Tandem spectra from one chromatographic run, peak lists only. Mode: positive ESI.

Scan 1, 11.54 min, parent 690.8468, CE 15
103.0796 77
138.1707 48
199.0925 55
320.8837 100
458.2812 77
519.1604 57
549.0831 91
571.9291 52
592.3869 74
600.5697 50
623.6236 56
632.4412 56
659.1636 51
671.9789 55
679.7576 53
679.9964 53
680.0110 85
682.4315 87
682.9022 62
684.3083 69
688.6356 50
689.2770 57

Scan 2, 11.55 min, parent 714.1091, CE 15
469.3029 66
489.7989 62
508.9894 56
509.2930 71
540.8334 77
616.5519 65
626.1324 67
634.0897 100
644.4059 86
646.8820 89
659.7576 86
682.4183 57
683.0817 87
684.7656 58
698.6151 75
700.2302 82
700.6270 72
701.0551 66
703.2437 81
704.2796 90
704.7034 60
706.4180 66

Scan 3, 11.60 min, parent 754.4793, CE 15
183.0498 44
274.9642 44
433.7586 35
493.5598 52
585.1063 49
588.8718 34
607.1607 71
682.6311 42
687.6290 40
688.2344 38
688.4115 63
710.1636 51
725.3346 34
736.6388 34
740.1364 36
740.1662 100
740.9719 52
743.1244 48
743.6240 44
744.1680 42
748.1266 47
752.9694 53

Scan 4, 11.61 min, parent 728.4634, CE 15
388.2443 36
434.6743 38
547.3471 52
588.2613 49
615.3799 65
640.8876 38
642.6421 54
680.3165 56
686.4368 100
687.4373 44
691.0895 71
697.6268 38
697.7110 74
701.8741 64
705.9370 43
713.7986 69
714.7786 44
715.4485 34
715.7195 39
717.2538 47
722.4355 41
728.4634 71

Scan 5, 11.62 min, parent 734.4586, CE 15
224.0336 57
493.7976 42
514.3237 43
538.3434 35
539.5930 36
541.8275 39
544.1927 51
562.0225 67
599.6194 61
632.9873 57
633.5930 70
636.3734 45
636.8947 55
691.7742 91
696.8357 42
708.8476 36
713.6115 59
713.9197 60
716.7105 55
722.1597 52
724.0115 100
724.7709 37

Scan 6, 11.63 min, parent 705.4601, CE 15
161.1149 14
327.0823 20
359.2227 16
383.1425 25
439.2090 32
495.2646 100
505.2953 16
551.3211 36
551.3320 50
581.6855 13
596.3729 15
607.3965 38
663.4548 47
665.7333 22
676.6375 33
682.2729 24
685.4379 17
689.2367 18
691.0942 13
697.1170 21
702.9158 23
703.2350 19

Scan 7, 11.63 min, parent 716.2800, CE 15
236.7888 44
348.1749 42
470.2906 37
487.3114 36
491.1134 34
512.8120 37
515.2849 57
554.3492 42
554.9230 98
597.4011 33
610.3799 53
649.7039 51
665.4068 37
676.6235 61
679.5966 36
682.8997 63
687.2553 42
688.4632 48
688.8263 49
705.4489 50
705.6505 100
716.2747 36

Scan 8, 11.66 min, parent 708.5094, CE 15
327.0769 9
383.1375 10
439.2007 52
440.2091 12
495.2635 100
496.2661 24
551.3211 19
551.3332 22
551.7886 6
552.3378 12
607.3911 36
608.3932 13
637.1786 10
660.1875 6
663.4512 53
664.4553 25
673.6957 8
684.2747 8
699.4069 7
700.0376 7
706.9358 7
708.5090 9

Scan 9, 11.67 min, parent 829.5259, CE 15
331.0990 20
332.0981 2
349.1063 3
407.3334 3
516.0961 3
520.5526 2
521.3270 4
521.4141 4
570.0268 3
575.3032 7
621.3765 2
720.6568 2
727.4671 4
752.7296 2
759.7434 2
794.1413 3
816.3640 2
818.5190 2
821.0099 3
821.5085 2
821.6378 5
829.5253 100

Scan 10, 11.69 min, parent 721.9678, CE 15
89.0590 34
133.0865 29
216.8421 29
409.2354 48
460.7757 31
477.3090 29
488.3007 43
542.3458 28
585.3505 30
599.1448 37
622.3810 42
644.8924 29
690.6146 29
694.7127 32
696.7157 84
699.4404 52
706.6133 39
708.4406 100
711.8790 29
713.1459 48
713.5784 47
713.7739 52

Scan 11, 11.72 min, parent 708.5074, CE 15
327.0776 26
383.1422 38
431.4609 21
439.2065 31
442.0283 25
495.2647 100
496.2697 35
551.3257 79
552.3275 24
563.3365 35
607.3861 63
609.7690 26
657.4127 22
663.4510 53
665.9780 26
679.4220 40
682.2628 26
691.5988 26
696.8372 23
697.0412 22
698.0717 29
700.0452 21

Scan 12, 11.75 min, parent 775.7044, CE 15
200.1422 62
360.2195 54
424.2785 74
456.2755 55
503.1027 90
504.2601 100
514.7286 66
519.3165 75
558.3352 60
664.7322 75
674.3652 74
688.6461 65
725.8753 65
728.7914 62
730.6292 76
742.6111 60
743.4702 82
751.2411 60
753.4659 92
767.1324 97
773.4830 72
773.7463 70

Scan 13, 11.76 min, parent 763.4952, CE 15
288.1855 45
338.1854 87
381.9048 59
449.9471 51
537.8384 95
580.3634 82
581.6829 51
615.8850 55
617.3986 48
661.8133 53
690.4278 75
700.8391 51
709.7826 62
710.1758 51
717.4650 100
729.2494 66
729.6240 70
736.1686 55
738.0751 70
738.7798 52
744.8413 54
755.7990 88

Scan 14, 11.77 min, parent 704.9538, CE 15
191.1273 65
383.9818 58
413.4143 95
427.7480 95
441.9258 50
456.1088 93
463.2105 62
499.3087 53
553.0786 66
592.7162 100
613.7052 54
619.8573 54
623.3853 70
623.8815 49
634.1205 70
649.8197 65
669.4178 81
684.7601 50
696.5950 73
697.2700 48
698.4418 66
703.4280 55

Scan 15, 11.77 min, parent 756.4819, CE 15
184.0729 100
184.0769 41
335.7121 26
431.2704 26
483.2924 43
496.3168 41
498.5245 28
504.2224 33
510.5669 30
568.9567 52
636.7344 56
642.3751 85
646.7792 36
650.8890 36
658.5786 39
664.4174 34
676.6601 40
693.4391 41
702.2556 29
739.4734 27
746.1839 33
756.4723 42

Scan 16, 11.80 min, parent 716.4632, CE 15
461.9261 52
534.9804 43
537.0855 64
552.3387 67
617.9455 44
637.4064 48
645.9012 50
662.4194 74
665.3983 64
682.0931 57
693.1633 53
694.1074 100
694.6380 78
697.1069 76
698.4301 64
702.3129 43
702.6273 61
703.0357 70
706.5982 45
706.7171 75
707.5684 78
710.9448 47

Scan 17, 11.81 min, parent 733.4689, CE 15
396.8455 65
415.9361 53
435.7583 67
459.9460 75
474.2887 46
519.5640 66
556.5810 54
562.6830 88
588.6967 50
624.8975 96
662.8107 58
697.0480 56
703.4472 66
712.6122 57
713.1497 85
719.4522 47
720.6352 100
720.8448 74
724.1110 47
729.1161 47
731.9085 49
733.4686 54

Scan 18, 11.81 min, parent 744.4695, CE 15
442.2570 54
489.7086 100
523.0826 33
541.5775 45
549.6689 37
571.3533 33
624.1130 68
643.8129 34
645.4095 45
650.3885 40
650.9247 32
694.0941 39
714.6432 39
716.6814 53
719.2789 35
720.2595 36
722.1631 48
726.1083 62
730.6562 49
733.0514 42
734.4473 33
737.4724 35

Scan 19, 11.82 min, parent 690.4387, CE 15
363.2305 57
373.2185 53
442.2753 41
467.7899 48
502.1275 66
553.3393 51
558.5587 59
577.3507 87
595.3542 57
599.8928 61
603.6293 48
605.3785 57
607.6343 53
613.3841 44
624.7281 46
649.4349 100
664.7137 72
666.1796 47
681.7355 73
682.4428 90
683.4253 64
684.4170 46

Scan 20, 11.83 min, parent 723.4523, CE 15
89.0591 20
145.1193 20
287.1754 29
380.8282 19
448.2598 25
538.0740 23
572.3411 20
584.8648 39
603.6100 25
627.5594 33
632.1349 22
641.2123 42
650.4085 39
685.0948 19
688.6657 31
693.7767 29
696.7798 22
705.6776 52
709.4363 37
711.4504 32
720.9392 19
723.4485 100

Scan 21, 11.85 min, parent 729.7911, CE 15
173.0202 45
390.2445 51
447.2572 41
512.3232 65
514.2533 43
521.9016 42
528.0699 56
558.7468 47
573.5165 70
578.3575 43
657.8301 89
672.4595 56
675.4553 61
702.8653 73
703.3200 78
704.7416 100
704.9603 51
706.9413 70
715.0240 49
723.2430 46
724.4312 80
727.6169 67

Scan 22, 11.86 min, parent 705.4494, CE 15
288.7481 65
427.2695 46
428.2578 43
439.7815 35
459.9510 67
484.2909 41
485.5617 55
533.5892 58
573.0314 41
609.0679 34
636.3665 50
659.0219 42
673.4106 42
679.5960 35
679.6971 100
684.2654 50
684.9227 61
687.6713 39
690.8271 45
691.2240 46
697.9471 71
702.1149 42

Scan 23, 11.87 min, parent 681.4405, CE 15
216.0950 52
344.9731 69
349.8788 92
351.2025 53
398.8503 88
418.0500 37
438.7690 51
456.5356 75
484.4931 100
493.5582 59
560.5481 50
572.5919 39
577.3555 50
592.1228 88
599.6261 88
617.3372 44
624.4821 42
634.2870 41
636.4175 74
640.4103 45
670.1946 74
677.1747 68

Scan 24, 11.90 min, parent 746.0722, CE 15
390.9894 55
426.9241 38
431.2585 56
475.7947 46
489.5446 55
492.2810 84
605.0272 45
621.7000 100
668.3583 44
672.4256 64
693.8218 39
696.8042 39
698.4363 40
712.0491 38
712.6289 45
715.4406 84
720.0571 43
728.4753 55
729.6508 41
732.2510 59
734.4578 37
736.0445 74

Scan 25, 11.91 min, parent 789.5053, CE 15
238.1462 45
409.7506 46
500.8064 64
508.9756 57
519.3277 38
525.3249 42
536.6602 62
555.3358 45
563.3607 35
587.0249 39
588.8741 81
642.3885 59
660.7552 62
679.9112 39
687.9009 38
739.2173 46
770.3105 73
771.1724 37
773.7548 100
775.9035 39
777.1599 41
789.5128 56

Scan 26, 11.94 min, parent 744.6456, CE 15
143.0629 48
213.1115 52
398.4921 54
459.2198 100
497.8055 61
503.9900 43
514.9713 92
529.1793 96
580.9546 63
589.6989 64
645.7306 91
655.5645 54
659.1118 51
659.9485 67
699.6489 57
702.2247 44
712.8519 48
721.2497 52
727.0721 87
734.1222 53
736.0872 43
736.1286 74

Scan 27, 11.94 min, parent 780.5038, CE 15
89.0614 69
166.8247 65
184.0714 96
476.2939 99
509.9744 69
529.0850 78
544.3232 64
548.9263 87
576.3536 69
589.6165 60
597.4882 81
597.5984 58
620.8904 72
630.7954 85
675.4413 92
717.5989 75
737.6567 59
739.6382 74
744.4477 100
766.7358 93
769.8110 65
771.9868 73

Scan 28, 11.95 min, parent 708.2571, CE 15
89.0612 54
263.8229 43
293.6844 30
359.2211 30
385.7562 30
417.7682 34
461.2878 29
468.9660 34
529.3187 42
538.3240 42
553.9890 36
606.3738 39
609.0999 49
637.5024 44
647.9797 58
651.3967 39
652.5818 45
676.9630 31
690.7282 100
691.0341 40
698.1594 50
702.4603 31

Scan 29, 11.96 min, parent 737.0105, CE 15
191.1303 46
407.9199 85
424.4136 39
478.3603 46
497.2971 67
503.7352 90
530.8466 39
563.6796 52
588.5821 41
656.0609 48
686.9133 41
693.5891 38
699.6606 53
703.0678 39
705.2395 61
708.4402 40
708.9539 46
718.4468 72
724.6375 100
726.8995 91
732.1409 52
737.0100 50

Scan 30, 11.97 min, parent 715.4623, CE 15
172.1043 46
322.1792 41
464.7837 56
504.8051 39
511.8118 37
548.0862 61
556.6519 34
579.0255 53
593.1450 33
594.8755 32
615.3675 41
618.9199 44
629.6228 35
644.8774 39
648.8848 36
661.3981 57
682.0319 77
695.0328 100
700.2418 45
702.7693 45
703.7718 64
712.5108 36

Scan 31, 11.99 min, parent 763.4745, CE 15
288.8245 52
362.1789 98
432.2577 82
480.4926 73
507.9773 98
557.0161 60
599.3667 59
611.0563 55
617.7878 51
663.1409 54
679.1351 51
679.4316 79
693.1469 60
716.6864 67
720.1555 54
724.1851 50
725.0906 62
727.7368 100
729.4495 61
732.1668 91
750.3040 81
757.0452 67

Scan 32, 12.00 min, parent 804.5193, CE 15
401.2533 42
471.7839 41
504.3091 60
521.3184 67
537.6884 45
572.5455 48
577.1672 39
588.6024 100
601.3763 47
663.7881 65
676.6611 46
714.5665 58
740.4550 50
743.8753 60
763.4770 43
764.0739 62
764.4585 58
771.7314 44
778.4980 40
790.8816 80
793.4940 80
795.3008 43

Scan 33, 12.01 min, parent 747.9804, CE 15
219.8000 64
344.8608 53
439.2740 59
456.2759 63
483.7094 88
530.6314 78
554.8408 65
579.5649 61
595.5529 67
629.3709 57
632.0573 71
650.9617 77
656.4210 64
662.4317 60
684.5625 100
689.5435 62
712.6473 86
717.1293 62
724.9689 62
728.7310 54
730.7100 56
733.7773 57

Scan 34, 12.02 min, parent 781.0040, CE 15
125.0032 58
184.0740 68
257.0818 53
356.7230 81
413.2445 81
472.2968 58
482.0225 60
522.5649 52
531.5338 91
538.3372 83
652.0224 48
703.4528 56
743.1386 61
745.4917 52
747.8168 65
750.1925 51
753.2814 100
764.6369 55
767.0914 74
775.4666 52
776.0043 59
778.9059 51

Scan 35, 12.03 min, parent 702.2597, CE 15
191.1326 30
417.2502 35
479.2876 34
521.3218 53
536.1382 36
564.7379 35
600.5754 78
614.3613 38
624.5860 29
625.7115 55
626.3969 41
627.3998 62
642.0575 27
647.3957 35
657.5886 38
663.5905 100
673.8453 35
691.1719 35
691.7637 78
693.9488 73
700.4305 30
700.6999 27

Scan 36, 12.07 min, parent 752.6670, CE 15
411.2625 39
494.3026 43
531.3279 53
579.3543 65
590.0977 40
647.1635 51
647.3748 62
664.4193 99
668.6470 60
671.7159 82
695.0820 39
697.4476 58
704.7036 44
705.9252 45
707.4633 46
711.2856 46
711.3180 64
733.2831 43
741.6409 42
743.1338 81
749.1404 40
752.6703 100

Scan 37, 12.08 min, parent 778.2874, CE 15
184.0699 100
277.8408 44
373.2226 56
393.2047 44
394.0732 57
454.2283 81
483.9654 57
527.3206 48
537.0799 74
573.3550 85
602.3506 52
609.7123 53
661.4198 76
680.9014 58
684.9776 84
689.4194 55
702.1140 99
734.4556 60
739.6911 50
740.9705 92
753.6356 62
769.1367 82

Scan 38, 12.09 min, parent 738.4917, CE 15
107.9960 26
360.7032 25
403.2573 28
516.8469 27
519.1514 29
528.3293 31
531.3313 27
570.1030 38
601.3643 64
636.1751 39
646.3998 74
660.3658 34
662.1608 31
671.2410 56
674.4352 65
683.6657 26
696.8392 29
700.1492 36
706.4334 29
709.7570 42
723.8514 38
731.4446 100

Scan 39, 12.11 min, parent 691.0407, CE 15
178.1545 25
217.1247 30
408.3763 35
438.7781 100
497.0170 34
520.3180 27
551.8405 26
556.5071 23
562.3554 24
571.3687 32
599.2255 26
601.0164 57
622.6095 37
630.3820 26
646.3965 31
651.7286 27
652.9060 71
663.2227 51
672.1047 42
680.4583 28
686.4214 24
691.0400 30

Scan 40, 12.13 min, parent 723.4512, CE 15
324.1888 24
369.3460 17
384.7685 20
478.2484 20
505.3158 18
524.1209 21
622.3627 19
653.8016 29
655.4017 35
670.8124 21
674.9286 29
691.5366 25
691.6035 25
694.6124 18
694.7614 21
699.7588 29
702.9940 40
714.4465 20
715.7747 28
717.1630 46
718.1722 33
723.4594 100

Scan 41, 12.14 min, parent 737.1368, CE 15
301.7859 94
311.9282 48
346.0271 60
408.8716 46
491.2993 66
522.5571 82
528.3293 47
534.0721 47
591.0490 64
605.2790 60
608.8727 55
616.0655 100
622.3860 49
627.3643 47
638.8965 65
670.1880 94
691.6306 55
710.4496 56
714.3936 78
718.6143 71
731.2120 59
732.5624 60

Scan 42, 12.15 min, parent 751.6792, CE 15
414.1660 66
471.2811 69
483.5432 60
502.4407 53
503.8081 46
534.3745 52
544.8468 63
636.9326 57
643.9041 45
670.9296 58
692.0795 45
694.2165 45
702.9066 60
705.8519 90
716.3147 70
720.0083 43
724.2044 43
725.2161 84
726.6998 99
727.8024 52
735.9555 100
738.9516 46

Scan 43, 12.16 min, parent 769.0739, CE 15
408.2554 34
422.2736 42
459.2134 81
497.9922 86
498.5483 48
541.9011 55
566.5006 46
597.8810 39
628.7524 57
642.6013 37
650.0590 84
691.8089 36
706.4569 43
708.9236 96
710.1052 67
713.7203 100
719.1134 53
726.9441 63
738.2815 60
755.6695 68
758.0916 35
765.2733 36

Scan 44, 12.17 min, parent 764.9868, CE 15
474.9000 33
496.1067 26
501.2996 27
530.9249 61
553.1771 47
553.6772 28
556.7473 46
566.3549 29
584.1069 27
630.7283 26
655.1553 25
716.9356 33
723.4411 26
723.4631 26
741.2847 51
744.8640 39
747.9767 38
753.4724 27
756.0716 34
756.4783 25
758.4848 25
764.9825 100

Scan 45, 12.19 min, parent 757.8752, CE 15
184.0721 69
205.2466 38
246.1646 64
440.9389 38
562.6890 40
568.6074 57
575.8854 45
605.3496 49
629.3928 52
650.4099 38
657.0287 39
686.4300 39
706.2603 71
712.5442 100
744.7546 60
746.2884 71
747.3145 48
748.5649 48
748.6153 41
750.6028 60
754.0387 42
754.6997 43

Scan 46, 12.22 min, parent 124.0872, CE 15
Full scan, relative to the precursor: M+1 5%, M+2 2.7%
79.0520 40
124.0838 79
124.0883 100

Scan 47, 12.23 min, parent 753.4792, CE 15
178.8619 62
339.9729 77
387.2384 50
397.2413 57
401.2704 51
433.3977 55
443.2707 95
447.2645 79
481.3038 57
503.9832 69
519.4493 62
549.3526 53
562.0302 74
573.8527 63
592.3523 59
593.0360 71
625.3902 78
648.7559 78
654.7645 67
681.0845 57
730.2341 100
753.4882 81

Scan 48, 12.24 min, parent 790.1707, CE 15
335.1241 27
375.3112 30
394.8789 25
463.6543 37
468.5266 100
487.4688 46
501.7994 26
585.3652 27
589.3654 43
638.8846 33
644.1646 51
674.6735 61
711.2648 28
712.6935 57
717.4514 29
718.0991 26
718.2413 31
744.9837 27
753.1370 30
773.9839 32
775.4650 28
788.5166 68

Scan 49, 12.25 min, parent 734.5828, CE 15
408.2585 45
442.0231 52
446.8783 41
455.9456 49
468.0429 23
478.8877 100
489.2946 29
499.8080 48
540.3090 22
552.3434 30
573.0667 23
597.6967 44
626.4077 36
629.8770 26
630.5902 51
653.4088 24
671.1577 40
674.9324 81
697.4484 34
722.8552 26
723.2890 29
724.7786 41

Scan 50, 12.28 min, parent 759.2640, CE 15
184.0733 100
254.9926 38
520.3261 49
602.3762 36
611.4100 68
615.7872 67
623.0353 50
628.9018 55
635.9919 40
650.2274 56
680.7554 64
691.6037 38
722.7703 69
728.4573 47
729.1300 45
729.9366 72
736.4520 76
737.8535 45
750.9218 77
751.2792 38
752.3455 59
753.0342 55

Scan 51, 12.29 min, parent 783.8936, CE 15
328.8055 48
332.1986 43
343.2066 51
544.3320 39
544.6739 40
560.3586 50
572.3540 43
593.6757 61
596.9643 98
602.3868 81
604.9694 41
652.1663 67
652.5384 57
683.9070 41
687.9240 53
690.6870 53
692.0673 41
738.2169 58
763.3075 100
776.8425 55
777.9810 43
783.8868 86

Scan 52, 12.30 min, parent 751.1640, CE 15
272.8430 49
373.8877 57
384.8286 42
402.9184 30
440.0667 44
455.9812 32
551.5943 44
575.9764 31
579.0425 36
586.8679 43
588.3594 43
600.9672 51
669.5519 69
674.6680 32
675.3982 52
693.4238 35
695.4113 35
712.2354 43
726.2844 100
729.8384 45
738.1317 32
749.4904 34

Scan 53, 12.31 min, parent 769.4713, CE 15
124.9233 59
184.0723 40
245.9433 54
296.2045 48
408.2552 52
445.9364 66
475.2863 57
490.8831 76
519.0811 59
559.3231 51
659.4030 55
669.4141 73
702.4268 42
737.8659 60
738.6156 66
744.4605 63
751.3894 97
751.9882 47
752.3035 45
755.3037 63
756.9086 60
769.4642 100

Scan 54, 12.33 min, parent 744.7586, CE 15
89.0604 47
96.0263 60
147.0999 45
369.7163 59
395.2606 60
483.9739 46
530.6890 71
531.8305 43
540.6382 52
550.8340 53
559.9434 58
578.8347 48
615.3617 48
627.2486 43
707.2835 48
707.4601 42
713.0228 100
719.3467 94
727.9495 89
738.8701 54
740.4692 54
743.1954 58

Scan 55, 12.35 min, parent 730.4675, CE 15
193.0233 42
294.6885 37
309.9060 49
336.2124 39
342.0646 41
523.9920 66
537.9946 38
609.2249 57
615.2100 57
642.4077 43
644.3815 40
651.0593 66
651.5475 43
654.4622 100
668.4523 43
670.1005 58
674.7939 54
680.4285 51
699.1990 40
702.2705 41
703.3722 75
709.4183 35

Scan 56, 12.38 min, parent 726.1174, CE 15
421.7484 67
424.7746 82
443.0145 56
450.5127 51
478.2911 74
534.3302 75
540.5764 58
542.9300 64
570.2390 89
571.9567 60
578.7530 77
603.8750 65
610.6323 64
629.2203 100
664.2098 78
674.4327 52
675.7516 63
687.4544 58
705.1055 74
709.7906 58
712.9475 70
714.4551 74

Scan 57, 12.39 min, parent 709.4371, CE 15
375.1947 42
415.7646 45
464.7844 59
474.3027 45
475.2967 40
489.3056 63
490.3083 40
507.5051 65
517.8314 100
528.8156 44
554.3464 54
557.6767 41
572.3732 54
624.7327 40
635.0814 63
643.3793 50
665.4041 44
680.9106 47
681.7963 51
689.9192 44
695.1779 59
695.9312 42

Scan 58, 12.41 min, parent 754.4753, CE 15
58.9034 40
184.0718 42
193.1286 34
401.4344 38
431.1477 41
559.3391 60
589.1211 55
606.8523 52
639.3921 52
659.4106 40
662.4160 59
720.7003 41
728.0428 34
728.6675 58
733.1606 43
733.7795 59
735.4495 37
737.6648 36
741.7955 41
742.7956 48
746.1475 40
747.4910 100

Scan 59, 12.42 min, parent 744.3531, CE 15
360.6884 37
399.2386 67
424.7654 36
459.9626 36
464.3899 55
467.2130 46
519.3045 42
533.5323 54
600.0898 41
616.8624 58
639.0772 54
659.6040 53
664.8236 41
682.8362 54
709.0391 50
720.5666 84
720.9335 53
727.4309 100
729.9860 37
732.2798 36
735.7864 89
741.3270 84

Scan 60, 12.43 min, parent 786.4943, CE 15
335.9694 18
347.2148 19
470.2917 27
513.5567 33
525.8147 19
602.3757 25
606.7175 20
617.8851 21
620.6972 18
638.4037 35
646.1541 37
650.0191 21
677.5865 38
721.1904 26
724.9427 24
744.6105 29
757.4801 25
762.4759 19
769.1877 43
772.1851 23
776.2755 21
777.0267 100

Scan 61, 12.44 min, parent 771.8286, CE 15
184.0733 100
401.2478 58
403.2330 61
426.9212 78
481.3179 86
513.9896 82
573.0994 76
622.9072 87
627.1808 67
661.6601 61
680.4316 83
681.4321 57
700.9332 57
709.2287 80
716.4614 92
716.5084 84
722.4610 70
730.1263 65
742.4619 53
762.9755 53
764.5202 57
766.1297 71

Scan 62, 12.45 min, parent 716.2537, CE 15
242.9284 83
381.0441 61
405.0818 70
453.2729 58
453.7798 57
501.7979 69
502.2992 95
503.8180 90
513.6528 58
520.3099 86
558.1968 100
558.8406 57
596.6159 59
622.6536 66
662.9007 73
669.1656 64
671.7395 81
674.1536 93
674.4150 77
677.3847 60
689.6956 60
694.1163 61

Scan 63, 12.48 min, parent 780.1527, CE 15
58.8919 35
184.0742 41
426.2615 41
493.3045 40
540.1999 44
563.5485 37
566.3598 41
577.9360 43
578.3446 40
584.1431 53
606.8085 60
607.4899 41
651.4258 36
679.8214 54
680.4283 38
696.4042 52
749.7188 45
757.2935 39
757.6396 67
763.0394 57
766.4807 100
780.1544 54

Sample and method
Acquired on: Waters SYNAPT G2-S
